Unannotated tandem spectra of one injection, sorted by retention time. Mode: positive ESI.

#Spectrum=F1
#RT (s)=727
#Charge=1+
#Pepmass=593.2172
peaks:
57.030 [12]; 209.055 [15]; 211.949 [14]; 370.660 [17]; 429.151 [85]; 447.160 [251]; 448.164 [23]; 593.218 [999]

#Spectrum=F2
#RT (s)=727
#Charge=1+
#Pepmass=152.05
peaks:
58.066 [157]; 59.074 [217]; 81.873 [14]; 97.984 [14]; 147.903 [15]; 152.048 [999]

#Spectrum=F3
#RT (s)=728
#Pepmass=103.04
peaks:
58.066 [304]; 74.061 [149]; 74.097 [456]; 87.045 [119]; 95.038 [68]; 99.975 [65]; 103.040 [999]

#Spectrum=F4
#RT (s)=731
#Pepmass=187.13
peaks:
83.087 [136]; 88.022 [921]; 104.993 [36]; 105.049 [22]; 130.939 [62]; 142.069 [34]; 187.127 [999]

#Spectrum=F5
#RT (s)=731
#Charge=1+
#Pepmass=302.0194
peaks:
70.066 [115]; 71.930 [96]; 72.938 [121]; 90.948 [172]; 99.092 [34]; 99.949 [100]; 101.965 [35]; 112.100 [999];
114.936 [187]; 116.952 [105]; 130.967 [84]; 132.946 [181]; 148.978 [40]; 157.007 [145]; 174.009 [139]; 186.046 [51];
217.027 [37]; 230.000 [180]; 230.035 [53]; 243.007 [191]; 261.019 [107]; 302.021 [758]

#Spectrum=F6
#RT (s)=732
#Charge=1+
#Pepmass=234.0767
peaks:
88.022 [80]; 99.051 [76]; 102.056 [146]; 112.074 [340]; 144.994 [999]; 160.062 [75]; 169.789 [72]; 234.077 [913]

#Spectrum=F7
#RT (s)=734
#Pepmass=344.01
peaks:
69.935 [38]; 70.066 [25]; 70.943 [71]; 97.953 [29]; 102.055 [23]; 112.100 [368]; 112.940 [124]; 128.972 [31];
130.951 [77]; 172.014 [86]; 184.050 [24]; 228.004 [111]; 241.012 [91]; 259.023 [40]; 300.025 [999]; 301.028 [24];
302.021 [189]; 303.022 [37]

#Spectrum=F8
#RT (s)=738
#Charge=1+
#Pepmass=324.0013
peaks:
107.059 [46]; 132.941 [46]; 137.069 [43]; 196.939 [62]; 198.955 [91]; 200.970 [46]; 207.223 [41]; 212.971 [79];
222.954 [47]; 232.169 [44]; 251.981 [189]; 264.989 [999]; 280.013 [98]; 281.991 [214]; 282.999 [86]; 324.002 [846]

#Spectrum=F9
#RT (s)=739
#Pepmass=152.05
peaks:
58.066 [144]; 59.074 [198]; 95.086 [16]; 123.081 [18]; 134.060 [26]; 152.048 [999]

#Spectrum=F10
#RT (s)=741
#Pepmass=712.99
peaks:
182.921 [20]; 289.048 [21]; 324.004 [149]; 354.928 [28]; 367.991 [45]; 369.002 [83]; 440.929 [27]; 519.021 [31];
535.014 [107]; 537.030 [28]; 563.017 [228]; 595.002 [234]; 607.005 [401]; 608.002 [30]; 613.013 [108]; 614.015 [25];
625.015 [534]; 626.012 [91]; 669.006 [957]; 670.006 [87]; 712.994 [999]

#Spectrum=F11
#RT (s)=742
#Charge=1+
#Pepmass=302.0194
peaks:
58.066 [52]; 70.066 [189]; 71.930 [111]; 72.938 [154]; 90.949 [157]; 99.092 [65]; 99.949 [112]; 112.100 [999];
114.936 [140]; 116.951 [81]; 117.959 [49]; 130.967 [98]; 132.946 [140]; 157.006 [92]; 174.009 [186]; 186.046 [72];
212.025 [51]; 229.998 [151]; 243.007 [180]; 258.030 [50]; 261.017 [119]; 302.020 [923]

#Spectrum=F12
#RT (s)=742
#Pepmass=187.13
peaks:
83.087 [103]; 88.022 [853]; 104.993 [18]; 105.049 [21]; 130.939 [68]; 142.069 [20]; 187.127 [999]

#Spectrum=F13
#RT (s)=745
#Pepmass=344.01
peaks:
62.061 [34]; 112.100 [349]; 112.940 [82]; 130.950 [45]; 153.814 [39]; 172.014 [49]; 191.221 [40]; 228.003 [47];
241.012 [54]; 262.982 [40]; 300.025 [999]; 302.020 [161]; 303.021 [47]

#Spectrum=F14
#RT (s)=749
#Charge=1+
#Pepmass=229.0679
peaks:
55.055 [27]; 74.059 [20]; 83.086 [28]; 88.077 [25]; 89.970 [22]; 91.064 [24]; 101.061 [21]; 122.894 [26];
145.192 [22]; 229.069 [999]

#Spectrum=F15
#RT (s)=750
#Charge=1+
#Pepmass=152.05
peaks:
58.066 [127]; 59.074 [182]; 89.061 [14]; 95.086 [11]; 152.048 [999]

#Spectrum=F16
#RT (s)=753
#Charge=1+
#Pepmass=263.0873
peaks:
102.056 [31]; 104.993 [102]; 130.050 [999]; 131.054 [28]; 217.083 [49]; 235.092 [55]; 263.089 [108]

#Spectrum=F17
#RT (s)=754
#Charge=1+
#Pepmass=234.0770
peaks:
112.074 [219]; 144.993 [958]; 234.078 [999]

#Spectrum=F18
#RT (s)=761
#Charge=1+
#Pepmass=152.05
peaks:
58.066 [109]; 59.074 [184]; 134.061 [16]; 147.883 [11]; 152.048 [999]

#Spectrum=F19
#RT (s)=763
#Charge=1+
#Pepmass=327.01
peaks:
58.890 [22]; 97.027 [29]; 98.985 [999]; 104.001 [29]; 174.993 [479]; 243.250 [27]; 251.000 [207]; 307.014 [29]

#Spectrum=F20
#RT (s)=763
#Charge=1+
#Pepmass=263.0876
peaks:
102.056 [22]; 104.993 [213]; 130.050 [999]; 131.054 [24]; 160.061 [23]; 217.083 [46]; 228.087 [21]; 235.094 [51];
245.114 [80]; 263.089 [128]

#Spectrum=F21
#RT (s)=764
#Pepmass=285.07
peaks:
192.811 [12]; 209.752 [14]; 231.943 [15]; 257.075 [115]; 285.070 [999]

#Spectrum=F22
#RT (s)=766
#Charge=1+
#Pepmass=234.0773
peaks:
88.023 [21]; 112.074 [245]; 118.062 [51]; 144.994 [999]; 160.816 [25]; 179.221 [23]; 234.078 [998]

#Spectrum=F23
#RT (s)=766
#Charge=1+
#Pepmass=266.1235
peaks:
86.061 [23]; 98.061 [33]; 182.082 [64]; 223.978 [28]; 230.103 [138]; 241.988 [85]; 248.114 [999]; 249.118 [64];
256.004 [26]; 266.125 [268]

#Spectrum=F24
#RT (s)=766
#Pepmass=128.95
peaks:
55.055 [609]; 56.051 [615]; 59.994 [432]; 62.983 [999]; 82.066 [487]

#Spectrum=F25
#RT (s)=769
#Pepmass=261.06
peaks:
56.963 [34]; 131.977 [42]; 149.024 [241]; 157.048 [380]; 209.945 [47]; 243.049 [999]; 261.058 [753]

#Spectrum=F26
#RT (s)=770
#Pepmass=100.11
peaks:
55.055 [264]; 56.966 [159]; 58.030 [30]; 59.061 [999]; 69.034 [28]; 71.953 [45]; 72.082 [43]; 83.086 [605];
84.090 [27]; 100.113 [177]

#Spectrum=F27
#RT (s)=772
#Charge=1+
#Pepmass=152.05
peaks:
58.066 [165]; 59.074 [182]; 63.991 [13]; 92.864 [13]; 99.109 [13]; 128.003 [16]; 145.936 [14]; 152.048 [999]

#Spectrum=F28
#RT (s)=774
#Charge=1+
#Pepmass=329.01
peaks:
55.021 [20]; 98.985 [999]; 161.137 [22]; 174.993 [356]; 176.990 [119]; 212.064 [25]; 252.997 [120]

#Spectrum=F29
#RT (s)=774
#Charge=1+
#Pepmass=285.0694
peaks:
152.033 [27]; 156.850 [22]; 239.066 [44]; 257.076 [165]; 285.070 [999]

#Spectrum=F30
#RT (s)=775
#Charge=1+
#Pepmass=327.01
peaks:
98.985 [999]; 122.940 [23]; 174.993 [484]; 251.001 [156]; 327.010 [33]

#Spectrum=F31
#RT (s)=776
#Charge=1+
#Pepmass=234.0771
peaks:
52.036 [38]; 52.991 [36]; 90.860 [43]; 112.074 [308]; 126.004 [47]; 144.993 [939]; 149.060 [53]; 152.851 [52];
179.107 [74]; 193.131 [65]; 234.078 [999]

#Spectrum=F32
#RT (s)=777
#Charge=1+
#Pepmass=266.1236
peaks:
86.061 [27]; 98.061 [38]; 116.071 [28]; 182.082 [55]; 212.092 [22]; 230.103 [155]; 241.988 [22]; 248.114 [999];
249.117 [52]; 266.124 [260]

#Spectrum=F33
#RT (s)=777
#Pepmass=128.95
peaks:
55.055 [241]; 55.994 [122]; 62.983 [999]; 69.071 [159]; 70.898 [129]; 84.045 [149]; 86.097 [190]

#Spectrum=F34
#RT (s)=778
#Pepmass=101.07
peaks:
55.055 [104]; 58.066 [30]; 59.061 [999]; 60.045 [78]; 72.082 [22]; 74.061 [41]; 74.097 [85]; 83.087 [160];
101.072 [31]

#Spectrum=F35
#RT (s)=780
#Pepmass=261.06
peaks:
116.054 [37]; 149.024 [379]; 157.048 [327]; 170.097 [44]; 212.868 [35]; 243.048 [999]; 244.052 [44]; 261.058 [685]

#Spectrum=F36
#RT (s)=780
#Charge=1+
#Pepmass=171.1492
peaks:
72.045 [256]; 83.087 [66]; 89.072 [499]; 171.150 [999]

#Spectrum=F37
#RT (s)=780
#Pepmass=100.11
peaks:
55.055 [221]; 56.966 [168]; 58.030 [25]; 59.061 [999]; 60.045 [42]; 71.953 [71]; 72.082 [31]; 83.086 [584];
100.113 [182]

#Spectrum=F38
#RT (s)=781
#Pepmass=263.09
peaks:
102.056 [28]; 104.993 [354]; 130.051 [999]; 131.053 [31]; 217.082 [38]; 244.051 [22]; 263.088 [124]

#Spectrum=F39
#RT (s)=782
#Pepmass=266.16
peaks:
98.061 [38]; 182.082 [40]; 230.103 [125]; 241.988 [37]; 248.114 [999]; 249.117 [54]; 266.161 [788]

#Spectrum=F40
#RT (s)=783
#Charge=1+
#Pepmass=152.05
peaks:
58.066 [159]; 59.074 [197]; 89.060 [21]; 152.048 [999]

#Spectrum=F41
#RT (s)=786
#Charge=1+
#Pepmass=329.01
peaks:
64.006 [24]; 98.985 [999]; 133.026 [29]; 174.993 [366]; 176.990 [152]; 251.002 [56]; 252.998 [72]

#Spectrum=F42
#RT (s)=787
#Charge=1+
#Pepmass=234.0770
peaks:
88.022 [38]; 89.073 [32]; 112.074 [230]; 114.852 [32]; 144.993 [781]; 175.131 [36]; 212.859 [36]; 221.248 [36];
234.078 [999]

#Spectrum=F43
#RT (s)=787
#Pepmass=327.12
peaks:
98.985 [504]; 174.993 [389]; 208.059 [111]; 225.085 [30]; 245.967 [19]; 251.001 [101]; 309.107 [377]; 327.117 [999]

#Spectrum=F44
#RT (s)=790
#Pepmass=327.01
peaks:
68.986 [25]; 74.089 [26]; 82.946 [27]; 98.985 [999]; 116.994 [25]; 144.847 [28]; 174.993 [693]; 176.944 [32];
198.105 [27]; 208.059 [219]; 225.085 [54]; 251.001 [214]; 309.107 [685]; 310.109 [34]

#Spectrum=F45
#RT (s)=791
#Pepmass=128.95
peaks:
55.055 [77]; 62.983 [227]; 63.071 [36]; 75.977 [31]; 86.097 [48]; 128.954 [999]

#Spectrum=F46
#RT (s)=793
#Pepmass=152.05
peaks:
58.066 [151]; 59.074 [168]; 72.078 [14]; 134.061 [35]; 152.048 [999]

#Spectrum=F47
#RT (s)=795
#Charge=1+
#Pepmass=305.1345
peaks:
186.077 [999]; 187.080 [27]; 211.108 [129]; 219.176 [113]; 241.119 [23]; 259.129 [25]; 269.114 [240]; 305.135 [795]

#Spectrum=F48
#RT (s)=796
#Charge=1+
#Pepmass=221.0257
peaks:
62.983 [50]; 87.978 [178]; 105.004 [102]; 117.988 [395]; 142.983 [44]; 160.994 [999]; 221.026 [88]

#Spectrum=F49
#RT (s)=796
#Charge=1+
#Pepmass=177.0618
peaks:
61.041 [999]; 74.025 [106]; 88.022 [326]; 98.985 [58]; 117.030 [230]; 118.087 [33]; 134.057 [65]; 149.024 [452]

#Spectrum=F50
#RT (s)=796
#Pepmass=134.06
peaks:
61.041 [781]; 74.025 [999]; 89.060 [34]; 98.060 [44]; 99.020 [70]; 116.071 [48]; 117.030 [272]; 134.064 [47]

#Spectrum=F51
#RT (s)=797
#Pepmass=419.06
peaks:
71.087 [44]; 117.988 [48]; 149.024 [55]; 160.994 [328]; 221.027 [999]; 359.031 [236]; 419.063 [295]

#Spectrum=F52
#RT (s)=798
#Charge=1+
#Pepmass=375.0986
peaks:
83.022 [572]; 139.012 [216]; 161.052 [74]; 199.044 [999]; 200.047 [24]; 215.074 [78]; 233.085 [24]

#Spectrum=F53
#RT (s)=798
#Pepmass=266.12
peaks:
86.061 [23]; 87.045 [20]; 104.108 [29]; 116.072 [27]; 182.082 [36]; 230.103 [147]; 241.988 [89]; 248.113 [999];
249.117 [69]; 256.004 [31]

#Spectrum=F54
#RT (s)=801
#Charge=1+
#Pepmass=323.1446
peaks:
88.040 [22]; 132.066 [76]; 142.087 [71]; 146.081 [60]; 158.082 [60]; 160.098 [68]; 186.077 [758]; 187.079 [24];
197.093 [29]; 204.087 [188]; 211.108 [679]; 212.111 [24]; 241.119 [66]; 269.114 [999]; 270.117 [72]; 287.125 [65];
305.135 [579]; 306.140 [30]; 323.146 [760]

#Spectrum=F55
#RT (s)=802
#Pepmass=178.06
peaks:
61.041 [999]; 62.044 [34]; 74.025 [125]; 88.022 [47]; 117.030 [188]; 134.057 [86]; 149.024 [21]

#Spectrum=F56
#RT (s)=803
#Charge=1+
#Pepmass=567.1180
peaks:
149.079 [45]; 159.019 [522]; 171.020 [50]; 177.030 [598]; 189.030 [86]; 219.052 [195]; 231.052 [999]; 249.062 [53];
287.040 [75]; 314.003 [51]; 331.031 [271]; 391.065 [680]; 415.818 [59]; 444.714 [65]

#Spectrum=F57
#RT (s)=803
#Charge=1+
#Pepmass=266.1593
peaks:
86.061 [20]; 98.061 [13]; 104.072 [14]; 116.072 [16]; 182.081 [27]; 223.978 [19]; 230.104 [83]; 241.988 [83];
248.113 [608]; 249.117 [29]; 266.161 [999]

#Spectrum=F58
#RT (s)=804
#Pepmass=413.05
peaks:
171.081 [29]; 236.992 [234]; 255.002 [299]; 267.001 [35]; 269.219 [25]; 292.981 [434]; 297.024 [121]; 310.008 [32];
310.991 [59]; 311.202 [32]; 352.973 [43]; 353.014 [999]; 413.047 [838]

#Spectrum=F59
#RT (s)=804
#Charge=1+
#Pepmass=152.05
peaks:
58.066 [145]; 59.074 [190]; 89.060 [10]; 134.061 [18]; 152.048 [999]

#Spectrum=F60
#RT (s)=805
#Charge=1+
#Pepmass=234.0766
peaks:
88.022 [64]; 102.056 [82]; 112.074 [285]; 144.993 [914]; 160.061 [79]; 163.889 [41]; 216.087 [198]; 234.077 [999]

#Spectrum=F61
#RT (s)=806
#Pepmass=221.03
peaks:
62.983 [26]; 87.978 [135]; 105.004 [88]; 117.988 [354]; 142.983 [48]; 160.994 [999]; 221.026 [92]

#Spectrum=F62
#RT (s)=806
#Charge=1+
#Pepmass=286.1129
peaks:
57.035 [168]; 63.019 [25]; 70.954 [27]; 75.045 [218]; 93.055 [999]; 113.060 [38]; 141.019 [384]; 159.029 [61];
185.092 [34]; 211.108 [192]; 251.078 [242]; 257.074 [60]; 269.115 [284]

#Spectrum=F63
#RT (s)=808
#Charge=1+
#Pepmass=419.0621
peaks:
71.087 [24]; 85.102 [20]; 117.988 [69]; 160.994 [440]; 197.103 [65]; 215.114 [22]; 221.026 [999]; 359.031 [181];
419.064 [250]

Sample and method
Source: Pseudomonas_sp
Acquired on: Q Exactive
Preparation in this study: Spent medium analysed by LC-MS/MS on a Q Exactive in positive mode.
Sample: method: Q Exactive, positive mode, LC-MS/MS; treatment: bacterial isolate incubation in plant exudates; material: spent medium; strain: URHB0015
Data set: Avena isolates exudates uptake
MassIVE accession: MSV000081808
